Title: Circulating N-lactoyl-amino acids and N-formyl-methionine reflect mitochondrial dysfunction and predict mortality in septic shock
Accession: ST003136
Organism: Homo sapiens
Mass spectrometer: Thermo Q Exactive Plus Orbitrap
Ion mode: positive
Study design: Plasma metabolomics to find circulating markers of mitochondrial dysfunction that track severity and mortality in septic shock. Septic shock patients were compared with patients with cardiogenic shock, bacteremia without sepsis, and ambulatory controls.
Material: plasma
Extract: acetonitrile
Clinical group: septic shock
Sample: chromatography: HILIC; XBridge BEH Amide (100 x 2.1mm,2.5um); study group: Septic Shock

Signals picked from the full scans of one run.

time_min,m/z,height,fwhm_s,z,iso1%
6.27,422.885,8.1e5,6,-,-
6.27,356.913,5.6e5,6,-,-
6.27,460.924,5.6e5,21,-,-
6.27,482.906,3.8e5,16,-,-
6.27,146.926,1.2e5,7,-,-
6.29,140.068,1.0e6,5,-,-
6.29,146.118,9.5e5,6,-,-
6.29,318.900,8.8e5,5,-,-
6.29,225.035,6.7e5,5,-,-
6.29,296.918,5.8e5,3,-,-
6.29,219.027,4.1e5,3,-,-
6.29,380.874,3.4e5,6,-,-
6.29,402.882,3.3e5,6,-,-
6.29,166.084,2.7e5,7,-,-
6.29,380.901,2.4e5,6,-,-
6.29,486.865,2.2e5,6,-,-
6.29,136.048,1.7e5,5,-,-
6.29,250.892,1.3e5,5,-,-
6.30,244.079,1.1e6,6,1,14
6.30,102.091,8.7e5,26,-,-
6.30,381.079,7.7e5,7,-,-
6.30,173.129,7.3e5,5,-,-
6.30,86.096,3.8e5,25,-,-
6.30,503.009,3.4e5,7,-,-
6.30,545.019,2.7e5,5,-,-
6.30,371.000,2.0e5,5,-,-
6.30,568.981,1.9e5,8,-,-
6.30,676.923,9.6e4,8,-,-
6.30,546.998,9.5e4,8,-,-
6.30,716.941,8.2e4,9,-,-
6.30,290.160,6.7e4,7,-,-
6.32,443.014,9.3e5,6,1,23
6.32,464.996,8.4e5,7,1,22
6.32,463.016,6.9e5,6,-,-
6.32,486.977,6.0e5,7,1,23
6.32,739.037,4.9e5,5,1,48
6.32,441.034,4.8e5,6,1,24
6.32,288.119,2.7e5,7,-,-
6.32,241.130,2.3e5,5,-,-
6.32,95.060,2.0e5,16,-,-
6.32,109.060,1.9e5,22,-,-
6.32,222.080,1.6e5,5,-,-
6.32,779.028,1.4e5,5,-,-
6.32,231.066,1.2e5,5,-,-
6.32,126.103,1.1e5,14,-,-
6.32,271.078,9.4e4,6,-,-
6.32,239.137,8.7e4,6,-,-
6.32,324.150,7.8e4,8,-,-
6.32,824.020,7.7e4,5,-,-
6.32,217.118,6.1e4,7,-,-
6.32,98.060,5.8e4,10,-,-
6.32,156.067,5.6e4,13,-,-
6.32,247.004,5.4e4,7,-,-
6.32,696.990,5.1e4,5,-,-
6.32,329.005,4.7e4,10,-,-
6.34,159.077,1.2e6,6,1,7
6.34,695.073,1.1e6,5,1,54
6.34,717.055,8.3e5,5,1,58
6.34,155.043,6.6e5,6,-,-
6.34,353.023,3.8e5,5,-,-
6.34,217.155,3.5e5,7,-,-
6.34,159.113,3.3e5,7,-,-
6.34,375.005,3.2e5,5,-,-
6.34,227.064,3.0e5,4,-,-
6.34,165.051,2.8e5,7,-,-
6.34,151.048,2.7e5,7,-,-
6.34,148.061,2.6e5,6,-,-
6.34,187.071,2.5e5,5,-,-
6.34,203.103,2.0e5,6,-,-
6.34,271.090,2.0e5,5,-,-
6.34,396.987,2.0e5,6,-,-
6.34,262.081,1.8e5,5,-,-
6.34,133.061,1.8e5,8,-,-
6.34,78.765,1.7e5,5,-,-
6.34,152.032,1.6e5,7,-,-
6.34,120.066,1.6e5,20,-,-
6.34,156.070,1.5e5,5,-,-
6.34,285.069,1.5e5,5,-,-
6.34,318.130,1.5e5,8,-,-
6.34,113.071,1.4e5,9,-,-
6.34,263.056,1.3e5,7,-,-
6.34,261.077,1.3e5,7,-,-
6.34,197.053,1.2e5,6,-,-
6.34,259.061,1.1e5,5,-,-
6.34,209.073,1.1e5,5,-,-
6.34,331.111,1.1e5,5,-,-
6.34,214.032,1.0e5,6,-,-
6.34,251.100,9.3e4,14,-,-
6.34,360.150,9.1e4,7,-,-
6.34,84.261,8.1e4,5,-,-
6.34,330.098,7.0e4,7,-,-
6.34,124.024,7.0e4,7,-,-
6.34,142.035,5.9e4,5,-,-
6.34,334.137,4.8e4,12,-,-
6.36,376.142,1.0e6,5,-,-
6.36,171.090,2.1e5,16,-,-
6.36,185.032,1.8e5,8,-,-
6.36,379.150,1.2e5,6,-,-
6.36,289.071,1.2e5,7,-,-
6.36,367.991,9.9e4,7,-,-
6.36,93.045,8.5e4,13,-,-
6.36,148.097,8.3e4,22,-,-
6.36,375.139,5.6e4,10,-,-
6.38,157.074,2.7e5,17,-,-
6.38,104.989,2.4e5,5,-,-
6.38,359.124,2.3e5,14,-,-
6.38,447.107,2.2e5,6,-,-
6.38,654.941,1.3e5,8,-,-
6.38,170.085,1.3e5,10,-,-
6.38,263.124,1.1e5,7,-,-
6.38,386.124,8.6e4,13,-,-
6.38,82.052,7.9e4,17,-,-
6.38,179.056,6.2e4,13,-,-
6.40,162.113,1.2e6,24,1,8
6.40,274.910,8.0e5,8,-,-
6.40,318.900,3.0e5,10,-,-
6.40,129.139,2.7e5,10,-,-
6.40,340.882,2.6e5,8,-,-
6.40,180.898,2.5e5,4,-,-
6.40,158.916,2.5e5,4,-,-
6.40,296.918,2.2e5,8,-,-
6.40,430.162,1.3e5,13,-,-
6.40,172.096,9.6e4,20,-,-
6.40,422.885,9.4e4,7,-,-
6.40,424.864,7.7e4,7,-,-
6.40,264.090,7.5e4,11,-,-
6.40,464.883,6.7e4,6,-,-
6.40,400.903,6.4e4,5,-,-
6.42,171.169,7.0e5,24,-,-
6.42,279.056,2.2e5,7,-,-
6.42,132.077,1.9e5,19,-,-
6.42,257.062,1.7e5,9,-,-
6.42,301.038,1.3e5,5,-,-
6.42,446.846,8.7e4,7,-,-
6.42,279.044,7.4e4,5,-,-
6.42,184.920,6.3e4,7,-,-
6.42,103.095,5.5e4,22,-,-
6.42,246.080,5.4e4,10,-,-
6.42,462.878,4.8e4,6,-,-
6.44,257.074,6.0e5,10,-,-
6.44,213.048,9.8e4,9,-,-
6.44,232.129,9.3e4,5,-,-
6.44,349.172,9.1e4,5,-,-
6.44,323.020,6.3e4,6,-,-
6.44,441.187,5.5e4,6,-,-
6.46,191.066,3.2e5,11,-,-
6.46,349.111,3.2e5,5,1,13
6.46,337.153,1.3e5,12,-,-
6.46,365.085,9.3e4,5,-,-
6.46,399.127,8.9e4,10,-,-
6.46,245.113,5.7e4,6,-,-
6.48,194.033,3.0e5,11,-,-
6.48,392.116,2.4e5,11,-,-
6.48,395.117,1.3e5,10,-,-
6.48,229.129,9.6e4,18,-,-
6.48,175.119,7.5e4,14,-,-
6.48,288.004,7.2e4,11,-,-
6.48,375.098,6.4e4,9,-,-
6.48,501.199,5.2e4,10,-,-
6.50,346.020,6.5e5,7,1,9
6.50,124.087,5.7e5,24,-,-
6.50,365.203,2.3e5,6,-,-
6.50,111.055,1.9e5,23,-,-
6.50,145.097,1.9e5,6,-,-
6.50,102.055,1.9e5,16,-,-
6.50,368.002,1.7e5,5,-,-
6.50,371.223,1.5e5,6,-,-
6.50,188.176,8.8e4,17,-,-
6.50,88.039,6.5e4,13,-,-
6.50,299.135,5.9e4,8,-,-
6.50,224.095,5.9e4,16,-,-
6.52,298.053,1.3e6,7,1,8
6.52,320.035,3.9e5,6,-,-
6.52,204.913,3.4e5,4,-,-
6.52,246.924,2.3e5,4,-,-
6.52,371.187,2.2e5,11,-,-
6.52,298.101,2.0e5,5,-,-
6.52,478.980,1.1e5,7,-,-
6.52,259.140,1.1e5,10,-,-
6.52,260.074,1.1e5,6,-,-
6.52,285.119,8.7e4,13,-,-
6.52,500.962,6.2e4,7,-,-
6.52,138.066,5.5e4,20,-,-
6.52,89.042,5.4e4,11,-,-
6.52,168.096,5.3e4,20,-,-
6.52,166.087,5.2e4,11,-,-
6.52,112.051,5.0e4,17,-,-
6.54,84.044,6.8e5,19,1,5
6.54,364.171,3.1e5,6,-,-
6.54,144.934,2.0e5,5,-,-
6.54,106.050,1.6e5,8,-,-
6.54,108.056,1.4e5,18,-,-
6.54,146.045,1.3e5,5,-,-
6.54,100.076,1.3e5,23,-,-
6.54,128.071,9.5e4,23,-,-
6.54,166.916,7.0e4,7,-,-
6.54,120.011,6.4e4,10,-,-
6.54,204.123,5.8e4,16,-,-
6.54,219.098,5.7e4,7,-,-
6.54,89.071,5.0e4,18,-,-
6.54,266.106,4.9e4,8,-,-
6.56,132.066,1.3e6,5,-,-
6.56,191.103,1.2e6,13,1,7
6.56,205.118,9.1e5,19,1,11
6.56,137.983,7.0e5,5,-,-
6.56,382.837,6.7e5,5,-,-
6.56,435.017,5.5e5,6,1,21
6.56,241.070,5.4e5,10,2,19
6.56,247.092,5.1e5,5,-,-
6.56,144.102,4.5e5,20,-,-
6.56,133.028,4.2e5,5,-,-
6.56,183.965,3.9e5,6,-,-
6.56,75.055,3.9e5,17,-,-
6.56,413.035,3.7e5,5,1,24
6.56,257.932,3.5e5,5,-,-
6.56,502.786,2.9e5,5,-,-
6.56,240.906,2.9e5,5,-,-
6.56,278.862,2.8e5,5,-,-
6.56,456.999,2.8e5,7,1,24
6.56,274.092,2.7e5,5,1,22
6.56,158.913,2.4e5,6,-,-
6.56,114.055,2.4e5,5,-,-
6.56,292.103,2.3e5,5,-,-
6.56,286.104,2.3e5,7,-,-
6.56,144.982,2.2e5,12,-,-
6.56,238.092,2.1e5,6,-,-
6.56,171.076,2.0e5,12,-,-
6.56,205.082,1.9e5,6,-,-
6.56,236.090,1.9e5,5,-,-
6.56,125.071,1.9e5,20,-,-
6.56,454.156,1.8e5,5,-,-
6.56,100.112,1.8e5,18,-,-
6.56,264.884,1.8e5,5,-,-
6.56,192.050,1.8e5,5,-,-
6.56,217.082,1.5e5,6,-,-
6.56,398.811,1.4e5,6,-,-
6.56,136.022,1.3e5,24,-,-
6.56,622.736,1.3e5,5,-,-
6.56,330.599,1.2e5,6,-,-
6.56,656.201,1.2e5,5,-,-
6.56,311.124,1.0e5,7,-,-
6.56,384.832,9.8e4,5,-,-
6.56,97.040,9.4e4,22,-,-
6.56,279.119,9.2e4,5,-,-
6.56,554.966,9.1e4,5,-,-
6.56,576.948,8.6e4,6,-,-
6.56,135.096,8.5e4,17,-,-
6.56,309.130,8.4e4,10,-,-
6.56,363.223,7.1e4,8,-,-
6.56,332.145,6.9e4,10,-,-
6.56,122.071,6.0e4,22,-,-
6.56,126.066,5.9e4,12,-,-
6.56,696.897,5.8e4,6,-,-
6.56,314.147,5.8e4,11,-,-
6.56,123.055,5.8e4,16,-,-
6.56,101.035,5.6e4,10,-,-
6.56,154.061,5.5e4,8,-,-
6.56,279.102,5.5e4,5,-,-
6.56,72.045,5.1e4,15,-,-
6.56,327.008,5.1e4,13,-,-
6.56,242.068,5.0e4,10,-,-
6.56,100.039,4.9e4,16,-,-
6.58,143.118,1.1e6,8,1,8
6.58,116.071,6.3e5,18,1,7
6.58,284.870,4.5e5,8,-,-
6.58,157.061,4.2e5,19,1,10
6.58,80.050,3.7e5,35,1,8
6.58,231.098,1.7e5,7,-,-
6.58,350.156,1.2e5,4,-,-
6.58,336.140,1.0e5,6,-,-
6.58,262.176,1.0e5,6,-,-
6.58,214.032,9.7e4,7,-,-
6.58,524.769,8.9e4,6,-,-
6.58,230.116,8.6e4,8,-,-
6.58,300.844,7.5e4,6,-,-
6.58,243.134,6.6e4,10,-,-
6.58,518.760,6.6e4,5,-,-
6.58,128.107,6.5e4,20,-,-
6.58,194.103,6.3e4,10,-,-
6.58,136.062,5.8e4,16,-,-
6.58,89.035,5.8e4,10,-,-
6.58,250.988,5.6e4,7,-,-
6.58,644.718,5.4e4,5,-,-
6.58,310.132,4.7e4,7,-,-
6.60,180.088,9.6e5,5,-,-
6.60,241.130,4.5e5,6,-,-
6.60,286.140,2.7e5,5,-,-
6.60,104.071,2.6e5,16,-,-
6.60,306.852,2.3e5,5,-,-
6.60,180.894,1.8e5,8,-,-
6.60,247.129,6.7e4,5,-,-
6.60,134.118,5.9e4,16,-,-
6.60,243.098,5.6e4,7,-,-
6.63,122.081,9.0e5,6,-,-
6.63,162.076,3.3e5,8,-,-
6.63,144.928,2.5e5,4,-,-
6.63,169.058,2.1e5,4,-,-
6.63,221.077,1.2e5,5,-,-
6.63,271.104,8.7e4,6,-,-
6.63,99.067,6.6e4,16,-,-
6.63,144.066,6.1e4,22,-,-
6.63,133.097,4.8e4,12,-,-
6.65,365.174,1.9e5,5,-,-
6.65,407.214,1.7e5,6,-,-
6.65,98.071,7.4e4,23,-,-
6.67,236.096,1.2e6,16,-,-
6.67,143.082,1.0e6,12,-,-
6.67,75.947,5.4e5,13,-,-
6.67,86.060,4.3e5,5,-,-
6.67,101.071,2.8e5,45,-,-
6.67,205.082,2.1e5,19,-,-
6.68,88.039,9.0e5,5,-,-
6.68,349.017,6.4e5,26,-,-
6.68,203.103,2.5e5,9,-,-
6.70,175.031,1.0e6,5,-,-
6.70,645.118,9.1e5,16,-,-
6.70,627.127,8.3e5,5,-,-
6.70,294.115,7.8e5,8,-,-
6.70,73.399,5.2e5,6,-,-
6.70,146.044,4.9e5,7,-,-
6.70,77.800,4.7e5,5,-,-
6.70,328.081,4.6e5,6,-,-
6.70,74.060,4.0e5,6,-,-
6.70,158.092,2.7e5,9,-,-
6.70,85.076,1.8e5,12,-,-
6.70,70.065,1.8e5,17,-,-
6.70,175.071,1.4e5,10,-,-
6.72,73.273,1.1e6,7,-,-
6.72,287.055,1.1e6,6,-,-
6.72,991.119,1.0e6,6,-,-
6.72,665.076,9.6e5,6,-,-
6.72,349.054,7.7e5,5,-,-
6.72,339.036,6.7e5,7,-,-
6.72,661.583,6.6e5,5,-,-
6.72,101.047,2.6e5,5,-,-
6.72,73.524,2.6e5,7,-,-
6.72,293.437,2.0e5,8,-,-
6.72,97.076,1.4e5,13,-,-
6.74,371.075,1.2e6,7,-,-
6.74,390.082,6.6e5,3,-,-
6.74,82.759,4.0e5,5,-,-
6.74,295.857,3.4e5,8,-,-
6.74,295.851,3.2e5,10,-,-
6.74,676.047,3.0e5,6,-,-
6.74,176.055,2.1e5,10,-,-
6.74,90.055,1.8e5,74,-,-
6.74,247.099,1.7e5,5,-,-
6.74,125.986,1.7e5,5,-,-
6.74,975.154,1.3e5,15,-,-
6.74,75.946,1.1e5,13,-,-
6.74,141.066,8.9e4,12,-,-
6.76,429.012,4.0e5,9,-,-
6.76,307.114,3.9e5,6,-,-
6.76,83.060,3.3e5,19,-,-
6.76,683.065,3.0e5,15,-,-
6.76,369.001,2.5e5,20,-,-
6.76,391.284,2.2e5,28,-,-
6.76,134.045,2.2e5,18,-,-
6.76,507.055,1.7e5,6,-,-
6.78,315.105,5.7e5,15,-,-
6.78,203.139,4.2e5,17,-,-
6.78,78.768,3.2e5,25,-,-
6.78,315.269,2.4e5,14,-,-
6.78,127.050,2.1e5,3,-,-
6.78,190.084,1.3e5,3,-,-
6.78,145.097,1.1e5,5,-,-
6.78,172.097,8.6e4,8,-,-
6.80,217.082,1.2e5,8,-,-
6.80,256.300,1.0e5,209,-,-
6.80,312.050,7.0e4,8,-,-
6.82,205.118,6.3e5,35,-,-
6.82,93.065,2.3e5,34,-,-
6.82,104.992,2.0e5,77,-,-
6.82,309.093,2.0e5,4,-,-
6.82,351.160,1.8e5,6,-,-
6.82,351.013,1.6e5,20,-,-
6.82,721.102,1.3e5,7,-,-
6.82,407.214,1.2e5,6,-,-
6.82,937.206,1.1e5,9,-,-
6.82,732.731,8.7e4,7,-,-
6.82,684.068,6.3e4,7,-,-
6.82,976.157,5.7e4,5,-,-
6.82,103.050,4.9e4,13,-,-
6.84,86.060,2.2e5,11,-,-
6.84,124.037,1.2e5,15,-,-
6.84,408.180,9.8e4,19,-,-
6.84,104.107,9.3e4,46,-,-
6.84,450.994,7.7e4,8,-,-
6.84,286.104,7.3e4,17,-,-
6.84,336.140,6.8e4,6,-,-
6.84,266.160,6.6e4,8,-,-
6.84,111.092,4.7e4,25,-,-
6.86,315.095,7.5e5,19,-,-
6.86,393.057,2.9e5,20,-,-
6.86,316.102,1.1e5,17,-,-
6.86,364.142,7.6e4,18,-,-
6.86,318.154,6.2e4,15,-,-
6.86,135.096,4.8e4,31,-,-
6.88,122.081,5.8e5,8,-,-
6.88,451.167,5.1e5,6,-,-
